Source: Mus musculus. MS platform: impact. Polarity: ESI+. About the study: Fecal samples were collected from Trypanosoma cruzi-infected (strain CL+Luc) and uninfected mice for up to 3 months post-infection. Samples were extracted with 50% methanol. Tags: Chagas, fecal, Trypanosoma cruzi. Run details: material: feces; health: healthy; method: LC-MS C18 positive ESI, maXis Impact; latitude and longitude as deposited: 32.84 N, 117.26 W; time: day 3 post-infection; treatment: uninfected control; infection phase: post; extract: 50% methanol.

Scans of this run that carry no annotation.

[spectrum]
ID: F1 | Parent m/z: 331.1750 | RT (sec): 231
157.1055:0.038
211.1521:0.060
241.1989:0.069
251.1815:0.073
259.1543:0.929
259.2099:0.055
260.1584:0.082
269.1919:0.103
287.2047:0.060
331.1749:1.000

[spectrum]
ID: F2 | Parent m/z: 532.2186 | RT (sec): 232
110.0755:0.081
116.0750:0.098
120.0849:0.122
130.0910:0.099
132.0696:0.073
159.0950:0.075
243.1733:0.078
245.1534:0.137
263.1427:0.105
532.2180:1.000

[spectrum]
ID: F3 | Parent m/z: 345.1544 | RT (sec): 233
110.0750:0.090
120.0845:0.078
273.1337:1.000
274.1362:0.090
281.0969:0.080
287.1469:0.114
299.1035:0.143
309.0912:0.108
327.0988:0.131
345.1534:0.881

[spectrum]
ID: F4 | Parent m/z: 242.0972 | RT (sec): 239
94.0456:0.074
122.0405:0.187
137.0641:1.000
138.0671:0.068
160.9951:0.264
179.0053:0.363
197.0154:0.378
215.0266:0.162
229.0895:0.124
242.0971:0.072

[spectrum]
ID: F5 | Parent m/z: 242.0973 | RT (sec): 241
94.0456:0.071
122.0407:0.184
137.0640:1.000
138.0679:0.076
150.0710:0.090
160.9948:0.249
179.0047:0.300
197.0153:0.314
215.0266:0.190
229.0876:0.070

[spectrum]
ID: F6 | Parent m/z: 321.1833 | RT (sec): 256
108.0838:0.227
134.0625:0.237
136.0806:0.320
148.0795:1.000
149.0844:0.190
150.0959:0.392
166.0909:0.629
168.1053:0.376
178.0891:0.170
194.0846:0.731

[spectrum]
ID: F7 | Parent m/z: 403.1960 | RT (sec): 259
120.0832:0.021
273.1705:0.092
331.1748:1.000
332.1792:0.196
333.1857:0.027
345.1888:0.097
357.1601:0.032
403.1970:0.904

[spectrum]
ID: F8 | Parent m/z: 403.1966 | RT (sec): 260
105.0745:0.047
120.0869:0.041
137.0630:0.033
161.0624:0.031
273.1703:0.137
331.1748:1.000
332.1779:0.196
345.1904:0.111
346.1935:0.039
403.1967:0.965

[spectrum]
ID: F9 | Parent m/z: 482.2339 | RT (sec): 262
86.1015:0.132
124.1165:0.121
169.1366:0.130
181.1372:0.539
209.1316:0.137
225.1629:1.000
226.1675:0.149
253.1580:0.248
279.1723:0.202
418.2342:0.085

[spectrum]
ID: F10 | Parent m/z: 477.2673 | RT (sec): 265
120.0865:0.028
137.0619:0.023
156.0803:0.027
351.1848:0.058
369.1972:0.033
405.2467:0.770
406.2504:0.141
407.2559:0.026
433.1609:0.025
477.2674:1.000

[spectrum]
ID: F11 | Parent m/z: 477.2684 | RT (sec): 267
120.0840:0.102
137.0650:0.062
156.0811:0.056
351.1836:0.136
369.1943:0.119
405.2470:0.771
406.2490:0.151
433.1739:0.051
475.2643:0.058
477.2686:1.000

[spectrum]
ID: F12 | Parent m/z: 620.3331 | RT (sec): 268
206.1209:1.000
277.1941:0.805
278.1975:0.173
373.1781:0.199
454.2721:0.865
455.2698:0.307
466.2345:0.183
472.2820:0.677
473.2854:0.211
620.3348:0.295

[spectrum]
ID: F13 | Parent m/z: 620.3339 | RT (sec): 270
206.1208:0.863
277.1948:0.581
373.1779:0.819
454.2721:0.601
464.2203:0.356
465.2259:0.357
466.2342:1.000
467.2417:0.393
472.2823:0.590
591.3196:0.325

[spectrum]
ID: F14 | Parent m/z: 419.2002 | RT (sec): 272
249.1065:0.226
273.1717:0.212
289.1340:0.161
307.1444:0.205
345.1909:1.000
347.1753:0.341
416.3422:0.181
417.2101:0.448
417.3411:0.211
419.1973:0.495

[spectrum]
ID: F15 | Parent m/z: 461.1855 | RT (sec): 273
130.0532:0.097
137.0627:0.215
250.1462:0.087
304.1925:0.095
323.0961:0.105
364.1439:0.117
373.1499:0.132
384.1546:0.151
393.1601:0.094
461.1865:1.000

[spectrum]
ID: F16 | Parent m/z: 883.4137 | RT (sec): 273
315.1363:0.116
323.0940:0.679
324.0976:0.125
422.1617:0.138
439.1884:0.504
440.1917:0.127
493.1972:0.099
589.2548:0.195
617.2502:1.000
618.2537:0.388

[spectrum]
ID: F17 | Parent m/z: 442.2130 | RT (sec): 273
137.0639:1.000
138.0670:0.111
177.0578:0.255
201.0570:0.206
250.1472:0.380
267.1728:0.208
291.0675:0.113
323.0950:0.576
422.1614:0.106
439.1892:0.157

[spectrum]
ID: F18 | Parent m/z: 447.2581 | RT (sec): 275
110.0754:0.045
134.0320:0.046
137.0645:0.044
156.0816:0.038
223.1367:0.040
253.1958:0.035
375.2376:0.962
376.2409:0.237
377.2403:0.044
447.2592:1.000

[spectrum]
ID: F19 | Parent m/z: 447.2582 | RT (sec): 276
110.0753:0.035
124.0798:0.035
137.0646:0.028
140.1118:0.038
156.0810:0.041
253.1973:0.037
375.2375:1.000
376.2417:0.271
377.2453:0.025
447.2582:0.996

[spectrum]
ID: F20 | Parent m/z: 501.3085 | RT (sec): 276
98.1014:0.193
116.0748:0.140
132.0848:0.091
134.1007:0.140
217.1731:0.479
229.1589:0.106
245.1676:1.000
246.1714:0.201
273.1629:0.510
274.1658:0.116

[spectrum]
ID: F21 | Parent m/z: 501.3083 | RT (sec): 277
98.1010:0.321
116.0749:0.178
132.0844:0.160
134.1001:0.157
217.1733:0.573
218.1769:0.107
245.1676:1.000
246.1703:0.194
273.1623:0.525
274.1659:0.116

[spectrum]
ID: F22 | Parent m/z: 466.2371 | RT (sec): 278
86.1018:0.232
169.1373:0.206
181.1369:0.551
192.1051:0.187
225.1632:1.000
226.1664:0.155
253.1571:0.147
273.1671:0.164
279.1722:0.233
345.1476:0.492

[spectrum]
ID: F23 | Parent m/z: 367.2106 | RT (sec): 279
107.0900:0.059
120.0883:0.048
121.1050:0.053
126.0254:0.136
131.0526:0.078
145.1050:0.064
263.0853:0.096
330.1725:0.061
365.1957:0.094
367.2107:1.000

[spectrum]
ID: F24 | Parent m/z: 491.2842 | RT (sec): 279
209.1352:0.019
233.1687:0.023
351.1853:0.048
369.1951:0.039
419.2638:0.726
420.2682:0.154
421.2708:0.033
489.2921:0.023
489.3109:0.024
491.2837:1.000

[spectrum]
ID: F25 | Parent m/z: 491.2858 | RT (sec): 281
137.0635:0.050
245.1550:0.060
258.1874:0.059
287.1677:0.070
349.1695:0.049
367.1311:0.196
368.1386:0.121
419.2646:0.656
420.2675:0.180
491.2844:1.000

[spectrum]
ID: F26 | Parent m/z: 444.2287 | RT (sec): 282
137.0638:1.000
138.0680:0.094
177.0582:0.084
206.1224:0.074
243.2140:0.382
244.2172:0.096
250.1482:0.223
267.1738:0.249
285.1163:0.076
375.2375:0.164

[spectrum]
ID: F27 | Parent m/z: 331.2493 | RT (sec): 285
93.0738:0.052
107.0916:0.077
258.0565:0.065
270.0546:0.301
271.0595:0.054
286.0500:0.155
287.0568:0.161
301.0378:0.063
315.0519:1.000
316.0588:0.288

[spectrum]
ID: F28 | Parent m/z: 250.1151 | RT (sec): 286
109.0549:0.037
134.0502:0.434
152.0609:0.034
165.0271:0.167
167.0286:0.055
182.0531:1.000
183.0542:0.049
194.0541:0.058
204.1420:0.030
250.1169:0.029

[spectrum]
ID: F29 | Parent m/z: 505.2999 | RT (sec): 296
107.0894:0.015
121.1053:0.017
133.1061:0.014
149.1012:0.013
355.2667:0.020
433.2794:0.625
434.2820:0.141
435.2837:0.018
503.2969:0.043
505.2996:1.000

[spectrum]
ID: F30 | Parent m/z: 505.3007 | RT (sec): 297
105.0742:0.016
147.1207:0.022
187.1487:0.017
355.2632:0.029
433.2795:0.601
434.2836:0.148
447.2957:0.034
503.2657:0.021
503.3055:0.037
505.3003:1.000

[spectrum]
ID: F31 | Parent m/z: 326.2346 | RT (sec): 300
86.1017:0.473
93.0756:0.200
107.0902:0.223
132.1066:0.409
133.1054:0.426
135.1208:0.263
149.1364:0.266
159.1203:0.263
177.1303:0.222
324.2339:1.000

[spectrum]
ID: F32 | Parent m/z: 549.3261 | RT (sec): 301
427.1937:0.062
445.2060:0.094
455.3120:0.054
463.2160:0.058
477.3054:0.316
478.3097:0.064
546.3132:0.093
547.3354:0.369
547.3533:0.371
549.3275:1.000

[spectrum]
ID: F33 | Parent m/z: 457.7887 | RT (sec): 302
147.1201:0.064
159.1201:0.140
161.1355:0.079
351.1870:0.065
355.2610:0.124
389.2534:1.000
390.2563:0.125
429.2349:0.065
431.2642:0.089
447.2440:0.093

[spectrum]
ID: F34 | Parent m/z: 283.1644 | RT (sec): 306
105.0742:0.130
145.1056:0.148
159.1211:0.189
187.1106:0.183
200.1187:0.183
206.1173:0.330
215.1227:0.665
224.1281:1.000
233.1335:0.241
269.1103:0.147

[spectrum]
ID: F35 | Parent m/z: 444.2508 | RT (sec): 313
122.0643:0.210
138.0955:1.000
139.0984:0.111
140.1109:0.119
207.1520:0.161
235.1464:0.058
251.1783:0.514
252.1822:0.082
279.1724:0.064
444.2494:0.186

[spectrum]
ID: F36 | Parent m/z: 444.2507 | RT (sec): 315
122.0643:0.205
138.0952:1.000
139.0975:0.087
140.1108:0.081
207.1531:0.142
235.1471:0.063
251.1786:0.452
252.1798:0.093
279.1736:0.077
444.2485:0.172

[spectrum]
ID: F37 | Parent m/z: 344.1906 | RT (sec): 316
81.0758:0.087
95.0897:0.075
139.0230:0.072
155.1475:0.090
222.1882:0.264
223.1787:0.071
239.1498:1.000
240.1544:0.117
240.1980:0.104
344.1885:0.075

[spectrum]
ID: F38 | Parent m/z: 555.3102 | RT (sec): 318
85.0330:0.097
119.0892:0.092
122.0314:0.060
130.0540:0.155
133.1048:0.062
144.1055:0.115
164.0425:0.057
189.1670:0.154
333.2066:0.083
555.3096:1.000

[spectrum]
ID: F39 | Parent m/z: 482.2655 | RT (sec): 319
158.1003:0.372
169.1367:0.208
176.1106:0.989
188.1467:0.359
245.1674:0.257
289.1936:1.000
290.1965:0.236
317.1827:0.297
335.1911:0.904
353.2010:0.560

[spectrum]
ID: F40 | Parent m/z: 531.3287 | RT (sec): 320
335.1901:0.023
396.2169:0.032
407.1054:0.156
408.1117:0.047
447.2411:0.030
461.2740:0.027
465.2563:0.054
528.3046:0.038
529.3144:0.559
531.3300:1.000

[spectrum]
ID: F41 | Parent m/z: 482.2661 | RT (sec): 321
86.1017:0.231
158.0998:0.343
169.1375:0.193
176.1107:1.000
188.1469:0.346
245.1666:0.188
289.1935:0.783
317.1827:0.268
335.1912:0.859
353.2023:0.537

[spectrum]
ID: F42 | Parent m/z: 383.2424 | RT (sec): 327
151.0795:0.188
163.0785:0.162
175.1155:0.075
275.2051:0.114
346.2773:0.312
350.3066:0.227
363.3032:0.284
367.3306:0.140
381.3130:0.080
383.2433:1.000

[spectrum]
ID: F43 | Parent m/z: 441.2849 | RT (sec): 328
159.1225:0.051
191.1117:0.041
299.0380:0.051
317.1825:0.152
335.1910:0.457
336.1959:0.093
353.2027:0.236
354.2059:0.067
439.2640:0.060
441.2841:1.000

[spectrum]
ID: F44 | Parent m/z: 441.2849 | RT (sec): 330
147.1194:0.090
149.1006:0.087
206.1211:0.104
301.1632:0.107
317.1806:0.252
335.1905:0.911
336.1945:0.223
337.2056:0.087
353.2050:0.376
441.2832:1.000

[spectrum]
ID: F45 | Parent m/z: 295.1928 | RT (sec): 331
81.0755:0.031
107.0914:0.038
123.0479:1.000
124.0523:0.095
137.0648:0.034
154.0781:0.074
163.0781:0.052
174.0943:0.108
203.1142:0.103
232.1367:0.042

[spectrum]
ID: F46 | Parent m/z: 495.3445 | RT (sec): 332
128.0755:0.237
183.1901:0.303
255.1735:1.000
256.1768:0.186
320.2253:0.156
331.2305:0.186
334.2384:0.167
432.3123:0.237
477.3327:0.435
495.3435:0.347

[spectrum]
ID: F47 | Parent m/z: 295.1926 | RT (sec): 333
79.0599:0.064
81.0765:0.063
107.0921:0.062
121.1056:0.081
123.0488:1.000
137.0646:0.085
154.0798:0.114
174.0963:0.221
203.1148:0.218
249.1891:0.062

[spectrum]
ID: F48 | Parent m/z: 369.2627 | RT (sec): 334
119.0899:0.036
147.1199:0.034
157.1066:0.028
161.1360:0.031
211.1532:0.030
247.1711:0.028
334.3096:0.035
355.2644:0.080
367.2464:0.122
369.2631:1.000

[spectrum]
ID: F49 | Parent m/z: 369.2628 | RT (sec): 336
81.0744:0.077
109.1049:0.060
119.0921:0.074
123.1212:0.062
133.1058:0.063
228.0521:0.067
334.3117:0.114
355.2633:0.153
367.2459:0.913
369.2612:1.000

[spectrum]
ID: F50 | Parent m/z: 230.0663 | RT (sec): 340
130.0329:0.172
158.0650:0.355
169.0552:0.359
170.0609:0.115
174.0401:0.171
184.0274:0.116
197.0851:0.097
202.0354:0.837
203.0383:0.103
230.0659:1.000

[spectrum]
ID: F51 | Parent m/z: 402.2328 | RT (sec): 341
95.0896:0.365
121.1045:0.263
126.0256:0.643
133.1063:0.277
135.1204:0.327
147.1202:0.371
149.1358:0.306
277.2190:1.000
337.2056:0.281
355.2155:0.251

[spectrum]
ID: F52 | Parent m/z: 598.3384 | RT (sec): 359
146.0639:1.000
147.0672:0.087
162.0591:0.806
163.0631:0.071
190.0529:0.763
191.0582:0.108
208.0641:0.860
337.2521:0.086
355.2658:0.932
356.2705:0.274

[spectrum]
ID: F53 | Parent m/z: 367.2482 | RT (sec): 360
85.0329:0.068
109.1062:0.096
123.1262:0.064
133.1036:0.076
147.1213:0.096
173.1372:0.065
193.0528:0.080
282.0309:0.152
365.2320:0.183
367.2464:1.000

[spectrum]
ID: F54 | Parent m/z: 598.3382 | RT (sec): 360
146.0639:0.924
147.0665:0.103
162.0587:0.976
163.0614:0.091
190.0535:0.786
191.0553:0.091
208.0639:0.957
209.0670:0.112
355.2654:1.000
356.2672:0.287

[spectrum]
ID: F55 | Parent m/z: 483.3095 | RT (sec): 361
299.1414:0.067
333.2444:0.068
442.1944:0.039
460.2047:0.185
461.2111:0.040
467.2053:0.118
478.2139:0.210
479.2210:0.055
481.2841:0.076
483.3092:1.000

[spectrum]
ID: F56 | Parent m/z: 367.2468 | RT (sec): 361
85.0337:0.296
93.0741:0.082
105.0734:0.091
144.1043:0.088
147.1207:0.083
264.0212:0.098
282.0336:0.186
355.2685:0.106
365.2369:0.129
367.2463:1.000

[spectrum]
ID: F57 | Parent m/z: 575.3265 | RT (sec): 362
158.1007:0.099
172.1187:0.130
206.1031:0.110
271.1828:1.000
272.1854:0.222
299.1785:0.551
300.1803:0.110
319.1866:0.363
347.1807:0.106
412.2602:0.181

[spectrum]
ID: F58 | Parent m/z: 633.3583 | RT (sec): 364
85.0333:0.110
122.0310:0.043
130.0905:0.104
144.1057:0.086
145.1069:0.037
274.1136:0.043
411.2550:0.057
456.3105:0.038
563.3774:0.100
633.3582:1.000

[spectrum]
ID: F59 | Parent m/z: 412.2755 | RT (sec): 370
107.0898:0.095
135.1211:0.175
149.1366:0.119
161.1367:0.112
215.1826:0.122
243.2137:0.104
247.1722:0.107
357.2812:1.000
358.2841:0.248
395.2288:0.101

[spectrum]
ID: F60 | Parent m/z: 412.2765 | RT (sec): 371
133.1052:0.123
135.1206:0.148
147.1208:0.185
149.1357:0.139
161.1366:0.158
215.1826:0.162
247.1720:0.157
357.2813:1.000
358.2841:0.250
395.2277:0.115

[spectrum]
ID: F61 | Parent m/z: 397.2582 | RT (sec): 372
85.0333:0.122
95.0904:0.061
121.1059:0.070
135.1206:0.078
147.1214:0.079
149.1363:0.074
161.1360:0.076
357.2816:0.217
358.2880:0.083
397.2592:1.000

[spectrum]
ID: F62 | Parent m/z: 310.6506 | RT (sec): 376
186.0269:0.202
202.0213:0.273
204.0364:0.160
220.0306:0.313
222.0476:0.218
230.0149:0.255
238.0409:0.300
240.0565:0.219
248.0260:0.538
266.0364:1.000

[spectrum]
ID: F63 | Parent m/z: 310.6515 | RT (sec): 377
186.0265:0.228
202.0216:0.244
204.0360:0.189
220.0318:0.260
222.0465:0.241
230.0149:0.271
238.0413:0.405
240.0571:0.243
248.0256:0.799
266.0367:1.000

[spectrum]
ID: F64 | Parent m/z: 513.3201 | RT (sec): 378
109.1039:0.021
124.0439:0.027
151.0805:0.023
357.2844:0.019
371.1863:0.057
449.2613:0.049
495.3061:0.022
510.2994:0.029
511.3042:0.638
513.3213:1.000

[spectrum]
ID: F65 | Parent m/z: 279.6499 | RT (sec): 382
86.1013:0.213
104.1115:0.130
125.0047:0.592
136.9352:0.214
154.9457:0.158
162.9510:0.147
181.0294:0.171
184.0761:1.000
198.9725:0.141
240.1039:0.233

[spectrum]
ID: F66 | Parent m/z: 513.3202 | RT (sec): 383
151.0791:0.023
184.0777:0.013
411.2542:0.013
413.2315:0.074
414.2354:0.021
493.2955:0.073
494.2969:0.022
495.3107:0.025
511.3065:0.220
513.3201:1.000

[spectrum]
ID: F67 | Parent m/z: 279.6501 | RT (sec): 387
104.1116:0.448
112.9952:0.278
125.0037:0.198
131.0060:0.157
154.9454:0.231
162.9501:0.183
180.9611:0.244
184.0768:1.000
198.9713:0.224
216.9815:0.151

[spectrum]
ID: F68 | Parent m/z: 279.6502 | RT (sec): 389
86.1013:0.217
104.1115:0.556
112.9957:0.298
125.0042:0.319
131.0058:0.226
136.9351:0.312
154.9453:0.239
180.9604:0.271
184.0769:1.000
198.9705:0.238

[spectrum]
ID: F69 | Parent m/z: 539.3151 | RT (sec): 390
86.1021:0.100
104.1111:0.368
146.9858:0.231
184.0756:0.072
337.2758:0.168
473.2008:0.059
483.2493:1.000
484.2536:0.146
502.3297:0.053
537.3094:0.069

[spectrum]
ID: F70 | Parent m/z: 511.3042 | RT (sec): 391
107.0905:0.020
165.0957:0.016
184.0768:0.046
337.2760:0.048
369.2064:0.056
413.2309:0.015
493.2910:0.044
494.2951:0.021
509.2881:0.091
511.3043:1.000

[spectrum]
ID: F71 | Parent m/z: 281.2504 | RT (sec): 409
81.0751:0.876
83.0906:0.434
93.0749:0.438
95.0905:1.000
97.1061:0.482
107.0905:0.541
109.1053:0.706
121.1058:0.474
133.1053:0.504
147.1216:0.450

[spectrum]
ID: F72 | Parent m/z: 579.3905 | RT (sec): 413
141.0222:0.421
161.1367:0.105
187.1521:0.128
241.1984:0.227
255.2134:0.185
367.3387:1.000
368.3427:0.363
385.3491:0.548
386.3519:0.173
577.3599:0.207

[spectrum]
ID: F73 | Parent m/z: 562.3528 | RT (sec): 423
103.0809:0.037
117.0954:0.031
131.0749:0.143
201.0972:0.030
230.1220:0.036
526.3427:0.229
526.8443:0.153
559.3464:0.028
560.3679:0.025
562.3521:1.000

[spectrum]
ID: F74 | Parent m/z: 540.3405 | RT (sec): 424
103.0802:0.028
117.0963:0.028
131.0735:0.071
175.1369:0.018
230.1217:0.019
504.3298:0.131
504.8289:0.113
505.3328:0.060
524.1203:0.019
540.3395:1.000

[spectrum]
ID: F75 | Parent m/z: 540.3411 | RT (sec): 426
99.0854:0.016
117.0964:0.038
131.0747:0.038
233.1784:0.016
361.1807:0.023
504.3272:0.060
504.8340:0.050
511.3352:0.016
537.3378:0.023
540.3398:1.000

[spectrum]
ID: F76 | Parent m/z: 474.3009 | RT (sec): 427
95.0916:0.049
121.1063:0.075
131.0754:0.049
165.0951:0.234
201.0992:0.083
205.1266:0.058
438.2907:0.346
438.7918:0.232
439.2911:0.088
474.3015:1.000

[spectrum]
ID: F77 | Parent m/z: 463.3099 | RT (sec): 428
107.0908:0.063
123.0848:0.088
131.0753:0.114
147.1203:0.077
151.0803:1.000
165.0941:0.252
177.0955:0.080
191.1109:0.162
205.1259:0.079
461.2851:0.067

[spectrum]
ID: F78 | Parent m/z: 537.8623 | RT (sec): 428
117.0953:0.600
131.0756:0.293
175.1382:0.544
184.0763:1.000
303.1436:0.283
477.2790:0.379
497.3644:0.320
504.3279:0.613
511.3409:0.573
535.3178:0.582

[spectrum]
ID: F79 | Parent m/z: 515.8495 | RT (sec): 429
87.0501:0.334
117.0940:0.576
317.1614:0.460
433.2407:0.352
482.3170:0.328
482.8195:0.325
489.3358:0.337
513.3431:1.000
514.2551:0.451
514.3196:0.472

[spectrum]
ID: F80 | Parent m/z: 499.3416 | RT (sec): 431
104.1140:0.022
116.0749:0.042
184.0771:0.023
495.3124:0.024
496.3137:1.000
496.8147:0.364
497.2422:0.028
497.3225:0.684
497.8214:0.022
499.3423:0.509

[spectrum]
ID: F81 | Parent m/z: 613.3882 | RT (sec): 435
103.0792:0.049
131.0736:0.165
132.0774:0.026
133.0895:0.030
259.1396:0.036
577.3790:0.232
577.8787:0.219
578.3797:0.067
611.3533:0.025
613.3869:1.000

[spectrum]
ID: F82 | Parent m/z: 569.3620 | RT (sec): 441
103.0446:0.028
117.0956:0.035
165.0961:0.033
175.1374:0.021
419.2277:0.018
477.2701:0.016
533.3513:0.023
533.8484:0.020
535.3117:0.023
569.3618:1.000

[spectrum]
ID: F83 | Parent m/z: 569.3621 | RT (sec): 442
103.0432:0.040
117.0969:0.023
165.0939:0.030
175.1361:0.024
303.1453:0.020
361.1888:0.022
419.2269:0.020
540.3530:0.025
540.8578:0.021
569.3624:1.000

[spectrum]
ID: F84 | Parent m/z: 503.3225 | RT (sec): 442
131.0750:0.139
230.1211:0.037
467.3128:0.499
467.8134:0.285
468.3141:0.132
468.8148:0.036
500.3432:0.067
500.3794:0.037
501.3555:0.192
503.3232:1.000

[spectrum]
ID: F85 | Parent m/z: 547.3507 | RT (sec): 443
104.1103:0.031
117.0955:0.023
175.1362:0.022
184.0763:0.086
313.1991:0.024
375.1967:0.025
487.2782:0.027
491.2815:0.025
518.3434:0.027
547.3492:1.000

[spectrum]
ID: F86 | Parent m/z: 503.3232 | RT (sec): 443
103.0809:0.035
107.0892:0.030
131.0748:0.089
447.2957:0.028
467.3137:0.392
467.8120:0.238
468.3112:0.058
500.3424:0.055
501.3597:0.330
503.3218:1.000

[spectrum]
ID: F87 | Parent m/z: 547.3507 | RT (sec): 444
104.1121:0.054
109.1054:0.024
117.0955:0.022
175.1362:0.026
184.0770:0.174
487.2903:0.024
511.3451:0.024
518.3420:0.029
518.8458:0.027
547.3488:1.000

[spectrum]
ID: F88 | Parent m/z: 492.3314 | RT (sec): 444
103.0804:0.242
131.0753:1.000
135.1201:0.314
145.1011:0.270
165.0962:0.404
175.1484:0.250
181.0795:0.289
184.0748:0.359
205.1255:0.244
490.3261:0.264

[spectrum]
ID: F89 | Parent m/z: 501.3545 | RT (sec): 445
131.0737:0.021
337.2715:0.020
467.3141:0.125
467.8145:0.069
468.3110:0.022
498.3255:0.050
499.2707:0.019
499.3341:0.094
499.3756:0.151
501.3553:1.000

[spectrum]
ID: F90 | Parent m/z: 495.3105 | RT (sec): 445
131.0740:0.019
155.0109:0.018
161.1296:0.013
165.0951:0.044
184.0755:0.028
403.2343:0.018
492.2769:0.030
493.2931:0.061
495.3094:1.000

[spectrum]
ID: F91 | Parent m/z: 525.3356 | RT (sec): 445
86.1018:0.048
104.1112:0.146
125.0055:0.046
184.0768:0.874
185.0800:0.035
341.3070:0.121
489.3234:0.037
496.3313:0.035
506.3627:0.040
525.3340:1.000

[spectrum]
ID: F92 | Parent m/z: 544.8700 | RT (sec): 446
103.0449:0.428
104.1114:0.809
133.1043:0.454
184.0762:0.907
343.2256:0.443
375.1977:0.892
487.2811:1.000
488.2863:0.423
518.3430:0.670
519.3439:0.490

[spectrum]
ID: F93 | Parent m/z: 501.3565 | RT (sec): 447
174.0924:0.011
467.3130:0.063
467.8130:0.036
468.3057:0.010
483.3548:0.008
498.3348:0.019
499.2752:0.016
499.3349:0.061
499.3760:0.073
501.3567:1.000

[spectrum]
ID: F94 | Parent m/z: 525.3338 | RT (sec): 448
86.1031:0.034
104.1115:0.101
125.0025:0.025
175.1321:0.031
184.0767:0.438
341.3050:0.060
496.3280:0.029
496.8337:0.026
505.2968:0.027
525.3346:1.000

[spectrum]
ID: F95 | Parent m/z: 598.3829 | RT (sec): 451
117.0963:0.040
131.0738:0.065
175.1357:0.031
279.2363:0.023
462.2708:0.017
562.3688:0.080
562.8698:0.065
563.3720:0.022
569.3824:0.017
598.3815:1.000

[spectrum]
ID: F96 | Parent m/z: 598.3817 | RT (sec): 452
117.0958:0.049
131.0742:0.036
175.1357:0.035
389.2503:0.017
457.3316:0.020
535.3019:0.015
562.3740:0.038
562.8728:0.034
563.3766:0.019
598.3817:1.000

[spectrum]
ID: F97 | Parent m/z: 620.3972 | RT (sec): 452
103.0438:0.023
117.0947:0.050
131.0739:0.026
165.0921:0.025
175.1369:0.044
584.3835:0.034
591.3918:0.026
591.8950:0.027
617.4196:0.025
620.3939:1.000

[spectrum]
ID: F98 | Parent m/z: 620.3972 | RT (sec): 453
117.0960:0.068
131.0756:0.019
165.0937:0.036
175.1354:0.058
405.2142:0.022
540.0028:0.027
584.3836:0.020
591.3863:0.029
591.8884:0.020
620.3947:1.000

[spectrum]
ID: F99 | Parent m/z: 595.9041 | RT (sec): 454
87.0503:0.327
99.0859:0.297
117.0959:1.000
131.0742:0.385
175.1369:0.648
419.2233:0.324
477.2698:0.277
535.3157:0.308
569.3804:0.469
593.3505:0.266

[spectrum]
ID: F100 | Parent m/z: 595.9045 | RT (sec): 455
103.0420:0.830
117.0950:1.000
175.1360:0.814
361.1837:0.576
419.2285:0.637
477.2648:0.455
535.3090:0.551
569.3813:0.486
569.8771:0.518
593.3548:0.532
